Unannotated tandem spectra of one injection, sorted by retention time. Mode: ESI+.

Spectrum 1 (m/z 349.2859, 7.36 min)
(123.080, 100)
(179.141, 61)
(135.111, 34)
(236.106, 33)
(133.101, 32)
(239.141, 32)
(275.060, 32)
(119.083, 30)
(275.238, 30)
(293.209, 30)
(121.067, 30)
(86.122, 29)
(145.103, 29)
(151.071, 29)
(343.231, 29)
(135.081, 28)
(234.824, 28)
(275.200, 28)
(107.082, 27)
(303.279, 27)
(109.099, 27)
(123.121, 27)
(161.131, 27)
(193.888, 27)
(180.155, 25)
(340.185, 25)
(211.104, 25)
(249.132, 25)

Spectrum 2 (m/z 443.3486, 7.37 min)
(165.088, 100)
(356.259, 72)
(135.116, 65)
(236.122, 65)
(365.143, 65)
(397.038, 64)
(150.067, 62)
(343.209, 62)
(326.216, 61)
(164.917, 59)
(189.131, 59)
(191.170, 58)
(329.243, 57)
(247.204, 55)
(330.168, 55)
(102.093, 54)
(167.066, 54)
(327.173, 54)
(401.293, 54)
(149.139, 52)
(341.379, 52)
(372.834, 52)
(170.997, 51)
(336.236, 51)
(399.164, 51)
(334.162, 48)
(402.138, 46)
(388.243, 45)

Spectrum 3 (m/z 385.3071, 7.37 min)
(341.192, 100)
(367.275, 96)
(133.097, 92)
(151.154, 90)
(163.072, 90)
(281.141, 86)
(123.116, 84)
(164.917, 82)
(229.143, 82)
(284.327, 82)
(282.156, 80)
(102.093, 76)
(137.054, 76)
(100.060, 75)
(153.056, 75)
(196.878, 75)
(383.099, 75)
(347.878, 73)
(174.095, 71)
(270.308, 69)
(285.136, 69)
(189.038, 67)
(324.321, 67)
(216.093, 65)
(125.092, 63)
(283.884, 63)
(330.277, 63)
(105.071, 61)

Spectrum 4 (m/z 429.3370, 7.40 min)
(270.936, 100)
(157.089, 91)
(349.108, 86)
(112.996, 82)
(222.916, 82)
(319.232, 80)
(313.164, 77)
(319.148, 74)
(159.118, 71)
(246.057, 70)
(163.151, 68)
(179.136, 68)
(300.878, 68)
(335.050, 64)
(234.866, 62)
(277.133, 62)
(311.286, 62)
(345.159, 62)
(352.867, 61)
(400.177, 61)
(403.868, 61)
(189.832, 56)
(164.912, 55)
(322.878, 55)
(247.016, 53)
(95.129, 52)
(151.146, 50)
(207.012, 50)

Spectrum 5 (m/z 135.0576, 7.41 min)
(121.083, 100)
(120.084, 38)
(106.063, 36)
(94.066, 34)

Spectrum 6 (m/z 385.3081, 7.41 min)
(166.088, 100)
(121.104, 92)
(347.129, 92)
(131.088, 90)
(368.886, 90)
(333.853, 88)
(365.192, 82)
(139.075, 80)
(162.070, 80)
(277.134, 80)
(149.132, 78)
(213.130, 78)
(286.307, 78)
(368.157, 76)
(116.078, 73)
(177.794, 73)
(261.867, 73)
(204.930, 67)
(328.298, 65)
(272.298, 61)
(245.115, 59)
(319.270, 59)
(109.066, 57)
(123.119, 55)
(178.104, 55)
(355.242, 55)
(270.285, 53)
(382.204, 53)

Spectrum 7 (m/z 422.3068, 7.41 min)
(150.092, 100)
(179.069, 71)
(113.000, 33)
(333.952, 26)
(145.024, 25)
(137.062, 24)
(217.130, 23)
(305.860, 23)
(121.065, 22)
(159.063, 21)
(113.021, 21)
(420.290, 21)
(137.096, 20)
(180.070, 20)
(318.989, 20)
(246.951, 20)
(196.094, 19)
(309.137, 19)
(127.111, 19)
(311.220, 19)
(119.082, 18)
(136.061, 18)
(403.309, 18)
(123.117, 18)
(419.281, 18)
(118.066, 17)
(321.139, 17)
(140.145, 17)

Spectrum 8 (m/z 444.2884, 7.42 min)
(294.307, 100)
(267.156, 84)
(134.982, 81)
(362.852, 79)
(375.013, 79)
(263.163, 74)
(425.203, 74)
(233.070, 72)
(267.192, 72)
(301.919, 72)
(331.121, 72)
(336.039, 72)
(383.158, 72)
(332.241, 68)
(307.108, 67)
(429.305, 63)
(249.177, 61)
(288.913, 60)
(333.166, 60)
(359.177, 60)
(365.146, 60)
(135.111, 58)
(179.003, 58)
(371.191, 56)
(311.293, 53)
(353.908, 53)
(407.220, 53)
(408.188, 53)

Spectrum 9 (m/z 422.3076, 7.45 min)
(309.201, 100)
(150.092, 47)
(346.852, 31)
(175.954, 28)
(147.117, 28)
(259.005, 26)
(258.048, 25)
(194.085, 24)
(149.965, 24)
(342.845, 24)
(168.066, 23)
(175.109, 23)
(223.092, 23)
(179.066, 23)
(324.189, 23)
(112.997, 22)
(171.083, 22)
(209.111, 22)
(123.042, 22)
(164.930, 22)
(251.122, 22)
(221.119, 21)
(393.186, 21)
(420.272, 21)
(279.163, 21)
(171.057, 20)
(310.224, 20)
(328.133, 20)

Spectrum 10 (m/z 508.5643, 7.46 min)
(505.331, 100)
(506.338, 100)
(255.160, 85)
(104.114, 82)
(233.947, 82)
(335.259, 77)
(184.066, 75)
(219.085, 75)
(292.940, 74)
(484.323, 74)
(135.056, 71)
(267.033, 71)
(249.113, 69)
(375.661, 69)
(231.136, 68)
(349.165, 68)
(379.184, 68)
(321.169, 65)
(207.141, 63)
(267.196, 63)
(419.167, 62)
(319.074, 60)
(112.042, 58)
(150.946, 58)
(177.128, 57)
(239.086, 57)
(242.955, 57)
(387.319, 57)

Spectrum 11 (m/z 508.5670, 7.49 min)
(506.330, 100)
(221.152, 98)
(322.175, 96)
(341.891, 94)
(391.222, 94)
(437.201, 90)
(394.975, 88)
(463.303, 88)
(263.054, 86)
(470.208, 86)
(270.308, 84)
(422.241, 84)
(489.232, 84)
(394.841, 82)
(135.077, 80)
(447.267, 80)
(256.261, 78)
(372.861, 78)
(191.181, 76)
(251.128, 76)
(395.220, 71)
(427.241, 71)
(121.093, 67)
(130.047, 67)
(415.177, 67)
(481.331, 67)
(197.080, 65)
(263.163, 65)

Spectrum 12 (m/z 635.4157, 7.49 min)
(349.174, 100)
(311.246, 41)
(307.190, 40)
(350.181, 40)
(307.142, 32)
(321.143, 29)
(467.037, 26)
(550.996, 25)
(262.179, 24)
(289.157, 24)
(234.294, 23)
(218.075, 23)
(267.091, 23)
(483.517, 23)
(135.042, 22)
(280.174, 22)
(378.862, 22)
(539.447, 22)
(270.966, 21)
(332.190, 21)
(355.208, 21)
(311.142, 20)
(223.056, 20)
(310.209, 20)
(349.290, 20)
(447.263, 20)
(269.135, 19)
(404.193, 19)

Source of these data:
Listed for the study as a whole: Acropora, Porites
Mass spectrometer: maXis
Study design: Coral holobionts on remote reef islands were sampled along transects across the interface with competing algae or other corals. Samples A to E run from coral, through the interaction zone, into the competitor. The study tests how self versus non-self interactions change the coral metabolome.
Extract: 70% methanol
Setting: Flint island
Method: maXis qTOF positive mode
Material: coral or algae tissue disc
Transect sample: E
Title: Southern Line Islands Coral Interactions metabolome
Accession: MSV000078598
